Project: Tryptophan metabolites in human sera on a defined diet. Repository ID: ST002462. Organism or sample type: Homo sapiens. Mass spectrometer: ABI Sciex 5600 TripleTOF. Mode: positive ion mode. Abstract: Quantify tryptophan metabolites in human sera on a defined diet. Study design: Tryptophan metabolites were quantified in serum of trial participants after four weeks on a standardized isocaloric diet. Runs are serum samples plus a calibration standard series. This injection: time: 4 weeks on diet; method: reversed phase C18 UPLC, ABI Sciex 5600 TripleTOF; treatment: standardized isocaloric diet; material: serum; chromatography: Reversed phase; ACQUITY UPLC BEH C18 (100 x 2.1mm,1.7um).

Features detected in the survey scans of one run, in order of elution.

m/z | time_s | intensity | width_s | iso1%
128.082 | 221 | 3.0e2 | 18 | -
72.086 | 221 | 3.0e2 | 11 | -
146.095 | 221 | 2.9e2 | 9 | -
197.148 | 221 | 8.9e1 | 34 | -
163.052 | 221 | 7.0e1 | 18 | -
166.103 | 223 | 5.8e2 | 7 | -
113.070 | 223 | 7.0e1 | 37 | -
239.174 | 226 | 5.7e2 | 9 | -
132.113 | 226 | 4.1e2 | 14 | -
177.110 | 226 | 3.7e2 | 14 | -
130.062 | 226 | 3.4e2 | 9 | -
127.051 | 226 | 3.3e2 | 34 | -
140.106 | 226 | 3.0e2 | 14 | -
284.239 | 226 | 2.5e2 | 16 | -
147.058 | 226 | 2.1e2 | 9 | -
335.165 | 226 | 2.0e2 | 21 | -
197.100 | 226 | 1.6e2 | 14 | -
158.017 | 226 | 1.2e2 | 14 | -
133.043 | 226 | 1.2e2 | 28 | -
196.934 | 226 | 1.1e2 | 16 | -
95.056 | 226 | 8.9e1 | 16 | -
113.141 | 226 | 7.3e1 | 16 | -
127.160 | 226 | 6.9e1 | 32 | -
135.129 | 226 | 6.8e1 | 30 | -
241.910 | 226 | 6.1e1 | 21 | -
99.957 | 226 | 5.7e1 | 60 | -
165.072 | 228 | 3.8e2 | 16 | -
210.945 | 228 | 3.8e2 | 23 | -
121.075 | 228 | 3.7e2 | 9 | -
126.977 | 228 | 2.3e2 | 48 | -
91.061 | 228 | 1.8e2 | 30 | -
197.938 | 228 | 9.0e1 | 32 | -
288.935 | 228 | 8.4e1 | 34 | -
148.110 | 228 | 6.5e1 | 18 | -
168.119 | 228 | 6.3e1 | 53 | -
225.982 | 228 | 4.9e1 | 18 | -
175.131 | 228 | 4.2e1 | 11 | -
131.131 | 228 | 4.1e1 | 21 | -
163.091 | 230 | 5.2e2 | 11 | -
181.104 | 230 | 4.8e2 | 11 | -
135.092 | 230 | 3.0e2 | 14 | -
129.067 | 230 | 2.1e2 | 14 | -
153.106 | 230 | 2.0e2 | 11 | -
184.119 | 230 | 1.6e2 | 18 | -
139.124 | 230 | 1.5e2 | 37 | -
202.129 | 230 | 1.2e2 | 14 | -
93.077 | 230 | 1.1e2 | 11 | -
351.344 | 230 | 1.0e2 | 28 | -
143.121 | 230 | 9.7e1 | 18 | -
212.114 | 230 | 9.4e1 | 37 | -
97.072 | 230 | 8.5e1 | 16 | -
151.128 | 230 | 6.6e1 | 23 | -
139.088 | 232 | 1.3e2 | 9 | -
189.027 | 232 | 1.3e2 | 16 | -
151.054 | 232 | 1.0e2 | 18 | -
247.920 | 232 | 6.7e1 | 28 | -
207.158 | 235 | 5.4e1 | 25 | -
142.951 | 235 | 5.2e1 | 37 | -
369.393 | 237 | 7.9e1 | 30 | -
353.358 | 239 | 5.9e2 | 11 | -
391.330 | 239 | 3.9e2 | 11 | -
225.281 | 239 | 3.9e2 | 11 | -
236.968 | 239 | 3.6e2 | 83 | -
149.106 | 239 | 3.5e2 | 9 | -
341.133 | 239 | 3.1e2 | 14 | -
220.134 | 239 | 2.7e2 | 34 | -
145.969 | 239 | 2.2e2 | 9 | -
126.972 | 239 | 2.2e2 | 25 | -
161.985 | 239 | 2.0e2 | 9 | -
124.098 | 239 | 1.9e2 | 9 | -
158.096 | 239 | 1.8e2 | 11 | -
270.919 | 239 | 1.8e2 | 14 | -
223.086 | 239 | 1.7e2 | 14 | -
371.357 | 239 | 1.6e2 | 23 | -
355.152 | 239 | 1.6e2 | 30 | -
279.189 | 239 | 1.5e2 | 18 | -
119.966 | 239 | 1.5e2 | 16 | -
138.991 | 239 | 1.5e2 | 25 | -
113.116 | 239 | 1.4e2 | 23 | -
140.119 | 239 | 1.2e2 | 18 | -
83.055 | 239 | 9.3e1 | 25 | -
107.093 | 239 | 8.5e1 | 16 | -
185.002 | 239 | 8.4e1 | 23 | -
75.049 | 239 | 7.1e1 | 94 | -
125.979 | 239 | 6.9e1 | 23 | -
159.129 | 239 | 6.5e1 | 34 | -
143.947 | 239 | 6.2e1 | 16 | -
196.935 | 239 | 5.8e1 | 11 | -
186.168 | 239 | 5.6e1 | 21 | -
224.094 | 239 | 4.6e1 | 16 | -
96.668 | 239 | 4.6e1 | 21 | -
114.101 | 242 | 5.8e2 | 9 | -
72.085 | 244 | 1.4e2 | 12 | -
253.208 | 244 | 7.8e1 | 30 | -
151.936 | 244 | 6.5e1 | 46 | -
105.078 | 246 | 5.0e2 | 11 | -
118.096 | 246 | 4.7e2 | 18 | -
166.103 | 246 | 3.6e2 | 14 | -
201.130 | 246 | 2.3e2 | 11 | -
81.075 | 246 | 1.9e2 | 18 | -
144.079 | 246 | 1.5e2 | 9 | -
79.060 | 246 | 1.5e2 | 23 | -
234.115 | 246 | 1.0e2 | 21 | -
155.085 | 249 | 5.1e2 | 11 | -
137.073 | 249 | 5.1e2 | 18 | -
244.029 | 249 | 3.1e2 | 11 | -
87.051 | 249 | 2.6e2 | 11 | -
109.073 | 249 | 2.4e2 | 9 | -
127.086 | 249 | 1.5e2 | 9 | -
172.009 | 249 | 9.6e1 | 53 | -
203.125 | 249 | 8.9e1 | 11 | -
215.112 | 249 | 8.4e1 | 16 | -
179.087 | 249 | 8.2e1 | 16 | -
210.135 | 249 | 4.8e1 | 11 | -
167.121 | 249 | 4.0e1 | 16 | -
230.126 | 251 | 1.2e2 | 14 | -
262.886 | 251 | 8.7e1 | 25 | -
215.994 | 251 | 7.3e1 | 11 | -
160.979 | 251 | 7.2e1 | 16 | -
155.121 | 253 | 1.7e2 | 23 | -
213.131 | 253 | 1.2e2 | 14 | -
213.945 | 255 | 5.9e1 | 21 | -
395.379 | 255 | 4.9e1 | 21 | -
153.106 | 258 | 5.2e2 | 9 | -
211.117 | 258 | 4.0e2 | 7 | -
135.092 | 258 | 1.9e2 | 9 | -
171.118 | 258 | 1.0e2 | 18 | -
219.921 | 258 | 4.1e1 | 23 | -
305.191 | 260 | 6.4e2 | 12 | -
128.120 | 260 | 5.9e2 | 16 | -
208.965 | 260 | 4.1e2 | 53 | -
126.976 | 260 | 4.0e2 | 28 | -
335.166 | 260 | 3.4e2 | 23 | -
111.089 | 260 | 3.3e2 | 12 | -
283.207 | 260 | 2.9e2 | 12 | -
313.177 | 260 | 2.1e2 | 14 | -
209.102 | 260 | 2.0e2 | 44 | -
174.130 | 260 | 1.9e2 | 14 | -
171.166 | 260 | 1.8e2 | 14 | -
392.334 | 260 | 1.8e2 | 37 | -
258.127 | 260 | 1.7e2 | 23 | -
200.149 | 260 | 1.6e2 | 16 | -
188.086 | 260 | 1.5e2 | 18 | -
130.097 | 260 | 1.5e2 | 16 | -
171.013 | 260 | 1.3e2 | 14 | -
355.110 | 260 | 1.3e2 | 16 | -
259.130 | 260 | 1.2e2 | 16 | -
238.969 | 260 | 1.1e2 | 9 | -
157.101 | 260 | 1.1e2 | 7 | -
355.154 | 260 | 1.0e2 | 14 | -
100.120 | 260 | 9.6e1 | 23 | -
87.951 | 260 | 9.3e1 | 14 | -
125.106 | 260 | 8.7e1 | 18 | -
154.982 | 260 | 8.3e1 | 21 | -
164.088 | 260 | 7.5e1 | 14 | -
223.932 | 260 | 5.5e1 | 32 | -
153.002 | 260 | 4.6e1 | 14 | -
55.937 | 262 | 2.4e2 | 48 | -
147.058 | 262 | 6.4e1 | 12 | -
152.084 | 262 | 6.2e1 | 9 | -
94.973 | 265 | 2.6e2 | 25 | -
131.964 | 265 | 1.9e2 | 14 | -
185.113 | 265 | 1.5e2 | 9 | -
161.029 | 265 | 1.4e2 | 103 | -
158.097 | 265 | 1.4e2 | 14 | -
187.979 | 265 | 1.3e2 | 18 | -
143.096 | 265 | 9.7e1 | 14 | -
367.344 | 265 | 9.5e1 | 11 | -
225.983 | 265 | 9.3e1 | 37 | -
100.941 | 265 | 9.3e1 | 16 | -
108.971 | 265 | 9.1e1 | 14 | -
127.973 | 265 | 8.4e1 | 30 | -
159.127 | 265 | 7.1e1 | 12 | -
102.021 | 265 | 5.4e1 | 28 | -
233.121 | 267 | 3.2e2 | 14 | -
55.011 | 267 | 2.5e2 | 41 | -
139.020 | 267 | 1.7e2 | 11 | -
139.052 | 267 | 1.0e2 | 16 | -
133.942 | 267 | 5.0e1 | 39 | -
98.969 | 269 | 4.8e2 | 64 | -
128.963 | 269 | 3.9e2 | 23 | -
100.965 | 269 | 3.6e2 | 28 | -
131.981 | 269 | 3.1e2 | 21 | -
155.122 | 269 | 2.9e2 | 16 | -
156.981 | 269 | 2.8e2 | 28 | -
101.972 | 269 | 1.7e2 | 34 | -
107.960 | 269 | 1.4e2 | 37 | -
239.263 | 269 | 1.1e2 | 28 | -
130.019 | 269 | 9.2e1 | 18 | -
82.019 | 269 | 8.1e1 | 25 | -
104.079 | 269 | 7.3e1 | 28 | -
108.054 | 269 | 5.6e1 | 34 | -
150.105 | 272 | 1.3e2 | 11 | -
209.140 | 272 | 5.5e1 | 18 | -
196.933 | 272 | 4.9e1 | 32 | -
219.129 | 274 | 5.6e1 | 21 | -
180.119 | 276 | 4.2e2 | 11 | -
95.093 | 276 | 3.4e2 | 11 | -
137.109 | 276 | 2.9e2 | 14 | -
109.110 | 276 | 1.5e2 | 30 | -
119.096 | 276 | 1.2e2 | 23 | -
93.077 | 276 | 7.9e1 | 48 | -
138.000 | 276 | 4.7e1 | 30 | -
145.943 | 278 | 6.6e2 | 44 | -
172.115 | 278 | 3.5e2 | 21 | -
117.970 | 278 | 2.8e2 | 16 | -
142.979 | 278 | 2.4e2 | 21 | -
155.095 | 278 | 2.1e2 | 34 | -
138.992 | 278 | 1.9e2 | 14 | -
125.070 | 278 | 1.7e2 | 14 | -
171.166 | 278 | 1.7e2 | 9 | -
243.912 | 278 | 1.5e2 | 16 | -
261.157 | 278 | 1.5e2 | 23 | -
355.110 | 278 | 1.4e2 | 18 | -
116.983 | 278 | 1.4e2 | 32 | -
90.514 | 278 | 1.4e2 | 16 | -
104.017 | 278 | 1.3e2 | 30 | -
94.072 | 278 | 1.2e2 | 32 | -
132.015 | 278 | 1.2e2 | 34 | -
124.051 | 278 | 1.1e2 | 32 | -
197.100 | 278 | 1.1e2 | 12 | -
157.099 | 278 | 1.0e2 | 16 | -
87.950 | 278 | 1.0e2 | 41 | -
118.949 | 278 | 1.0e2 | 37 | -
183.082 | 278 | 9.0e1 | 14 | -
115.949 | 278 | 9.0e1 | 60 | -
215.994 | 278 | 8.6e1 | 39 | -
115.085 | 278 | 8.5e1 | 14 | -
125.997 | 278 | 8.5e1 | 28 | -
188.110 | 278 | 6.9e1 | 32 | -
131.942 | 278 | 6.7e1 | 41 | -
177.109 | 281 | 5.5e2 | 14 | -
136.074 | 281 | 4.7e2 | 106 | -
391.330 | 281 | 3.5e2 | 30 | -
116.116 | 281 | 3.4e2 | 14 | -
371.147 | 281 | 2.9e2 | 14 | -
225.282 | 281 | 2.1e2 | 14 | -
187.079 | 281 | 2.0e2 | 30 | -
234.109 | 281 | 1.7e2 | 21 | -
465.504 | 281 | 1.6e2 | 18 | -
107.095 | 281 | 1.5e2 | 23 | -
188.091 | 281 | 1.4e2 | 21 | -
351.347 | 281 | 1.3e2 | 14 | -
384.345 | 281 | 9.4e1 | 32 | -
129.110 | 281 | 8.2e1 | 44 | -
109.073 | 281 | 7.9e1 | 51 | -
79.004 | 281 | 5.1e1 | 103 | -
190.953 | 283 | 5.7e2 | 11 | -
120.091 | 283 | 4.8e2 | 9 | -
149.037 | 283 | 4.3e2 | 25 | -
141.972 | 283 | 4.1e2 | 23 | -
236.963 | 283 | 3.8e2 | 39 | -
114.981 | 283 | 3.2e2 | 37 | -
179.125 | 283 | 2.9e2 | 14 | -
118.133 | 283 | 2.6e2 | 32 | -
129.081 | 283 | 2.5e2 | 14 | -
234.104 | 283 | 2.4e2 | 18 | -
241.279 | 283 | 2.3e2 | 16 | -
141.001 | 283 | 2.1e2 | 60 | -
175.994 | 283 | 2.0e2 | 12 | -
181.103 | 283 | 1.9e2 | 21 | -
110.970 | 283 | 1.7e2 | 32 | -
271.295 | 283 | 1.6e2 | 14 | -
381.322 | 283 | 1.5e2 | 11 | -
98.069 | 283 | 1.4e2 | 14 | -
270.309 | 283 | 1.3e2 | 34 | -
110.017 | 283 | 1.2e2 | 30 | -
123.128 | 283 | 1.1e2 | 21 | -
132.975 | 283 | 9.1e1 | 44 | -
218.951 | 283 | 8.8e1 | 39 | -
177.967 | 283 | 7.9e1 | 18 | -
163.956 | 283 | 7.6e1 | 32 | -
203.073 | 285 | 3.1e2 | 18 | -
313.179 | 285 | 2.0e2 | 18 | -
140.084 | 285 | 1.8e2 | 16 | -
120.054 | 285 | 1.6e2 | 7 | -
239.115 | 285 | 1.1e2 | 30 | -
253.207 | 285 | 8.0e1 | 18 | -
186.132 | 285 | 6.7e1 | 32 | -
198.097 | 285 | 6.5e1 | 18 | -
168.117 | 288 | 3.5e2 | 9 | -
234.006 | 288 | 2.8e2 | 23 | -
220.204 | 288 | 2.2e2 | 25 | -
221.177 | 288 | 1.5e2 | 25 | -
153.069 | 288 | 1.2e2 | 25 | -
167.089 | 288 | 8.2e1 | 28 | -
111.973 | 288 | 7.1e1 | 64 | -
122.092 | 288 | 3.9e1 | 9 | -
91.061 | 295 | 3.6e2 | 11 | -
279.125 | 295 | 3.2e2 | 23 | -
267.152 | 295 | 3.1e2 | 7 | -
219.135 | 295 | 1.7e2 | 18 | -
275.919 | 295 | 7.5e1 | 21 | -
139.052 | 295 | 5.4e1 | 23 | -
108.053 | 295 | 5.2e1 | 18 | -
109.037 | 295 | 5.2e1 | 16 | -
195.933 | 297 | 4.8e2 | 16 | -
335.162 | 297 | 3.6e2 | 18 | -
171.116 | 297 | 3.1e2 | 32 | -
220.135 | 297 | 2.9e2 | 34 | -
358.243 | 297 | 2.8e2 | 12 | -
239.112 | 297 | 2.5e2 | 11 | -
84.050 | 297 | 2.4e2 | 9 | -
128.982 | 297 | 2.3e2 | 39 | -
149.106 | 297 | 2.1e2 | 18 | -
152.085 | 297 | 1.6e2 | 11 | -
132.077 | 297 | 1.5e2 | 18 | -
147.127 | 297 | 1.5e2 | 21 | -
225.982 | 297 | 1.5e2 | 21 | -
235.193 | 297 | 1.4e2 | 9 | -
125.998 | 297 | 1.3e2 | 21 | -
279.191 | 297 | 1.2e2 | 18 | -
99.957 | 297 | 1.2e2 | 9 | -
151.125 | 297 | 8.2e1 | 51 | -
91.513 | 297 | 7.8e1 | 21 | -
125.977 | 297 | 7.7e1 | 41 | -
100.120 | 297 | 7.1e1 | 11 | -
143.093 | 297 | 5.9e1 | 14 | -
135.938 | 297 | 5.3e1 | 16 | -
121.075 | 297 | 4.3e1 | 16 | -
81.943 | 297 | 4.1e1 | 9 | -
151.090 | 299 | 6.9e2 | 12 | -
137.073 | 299 | 2.1e2 | 11 | -
172.150 | 299 | 1.7e2 | 9 | -
105.078 | 299 | 1.6e2 | 9 | -
185.101 | 299 | 1.1e2 | 18 | -
143.046 | 299 | 9.8e1 | 39 | -
197.139 | 299 | 8.5e1 | 9 | -
179.124 | 299 | 7.2e1 | 11 | -
161.111 | 299 | 6.6e1 | 28 | -
72.085 | 299 | 5.6e1 | 14 | -
56.014 | 299 | 5.0e1 | 14 | -
180.118 | 301 | 2.2e2 | 9 | -
259.142 | 301 | 1.6e2 | 18 | -
303.921 | 301 | 1.3e2 | 16 | -
171.098 | 301 | 1.2e2 | 32 | -
144.079 | 301 | 1.1e2 | 55 | -
115.098 | 301 | 7.5e1 | 12 | -
119.968 | 301 | 5.0e1 | 21 | -
115.049 | 301 | 4.5e1 | 23 | -
165.107 | 304 | 1.3e2 | 18 | -
83.055 | 304 | 1.1e2 | 34 | -
319.211 | 306 | 6.2e2 | 7 | -
146.074 | 306 | 4.7e2 | 14 | -
111.053 | 306 | 4.0e2 | 14 | -
215.148 | 306 | 3.9e2 | 28 | 17
101.069 | 306 | 3.2e2 | 16 | -
372.147 | 306 | 2.9e2 | 16 | -
129.066 | 306 | 2.6e2 | 9 | -
234.112 | 306 | 2.3e2 | 16 | -
185.113 | 306 | 1.9e2 | 7 | -
152.084 | 306 | 1.4e2 | 18 | -
154.101 | 306 | 1.3e2 | 16 | -
181.950 | 306 | 1.3e2 | 16 | -
113.069 | 306 | 1.2e2 | 23 | -
104.078 | 306 | 1.2e2 | 18 | -
135.129 | 306 | 1.1e2 | 21 | -
193.100 | 306 | 1.1e2 | 18 | -
102.021 | 306 | 1.1e2 | 37 | -
184.904 | 306 | 9.4e1 | 28 | -
103.964 | 306 | 9.1e1 | 34 | -
133.114 | 306 | 8.0e1 | 25 | -
184.152 | 306 | 6.0e1 | 21 | -
349.225 | 308 | 5.2e2 | 21 | -
182.099 | 308 | 3.7e2 | 9 | -
160.112 | 308 | 1.6e2 | 7 | -
142.099 | 308 | 1.5e2 | 21 | -
200.093 | 308 | 7.7e1 | 57 | -
383.340 | 308 | 7.3e1 | 23 | -
149.090 | 311 | 2.6e2 | 7 | -
139.089 | 311 | 2.4e2 | 23 | -
167.124 | 311 | 1.1e2 | 28 | -
156.117 | 313 | 2.6e2 | 9 | -
167.101 | 313 | 2.2e2 | 16 | -
129.065 | 315 | 2.6e2 | 9 | -
190.070 | 315 | 2.6e2 | 9 | -
241.134 | 315 | 1.4e2 | 25 | -
180.083 | 315 | 9.8e1 | 9 | -
172.009 | 315 | 9.2e1 | 37 | -
154.980 | 315 | 6.7e1 | 16 | -
179.122 | 315 | 5.7e1 | 21 | -
88.082 | 315 | 3.5e1 | 21 | -
137.108 | 318 | 2.9e2 | 16 | -
225.137 | 318 | 2.1e2 | 18 | -
283.147 | 318 | 1.7e2 | 32 | -
119.096 | 318 | 1.7e2 | 12 | -
239.264 | 318 | 4.1e1 | 12 | -
194.101 | 320 | 1.5e2 | 9 | -
172.995 | 320 | 1.1e2 | 39 | -
207.122 | 320 | 1.1e2 | 34 | -
138.000 | 320 | 8.9e1 | 11 | -
184.117 | 320 | 8.0e1 | 14 | -
154.136 | 320 | 6.3e1 | 25 | -
108.053 | 320 | 5.4e1 | 41 | -
118.949 | 320 | 5.2e1 | 25 | -
267.210 | 322 | 1.5e2 | 14 | -
95.093 | 324 | 6.8e2 | 9 | -
160.112 | 324 | 6.3e2 | 9 | -
142.100 | 324 | 5.6e2 | 14 | -
132.114 | 324 | 4.7e2 | 9 | -
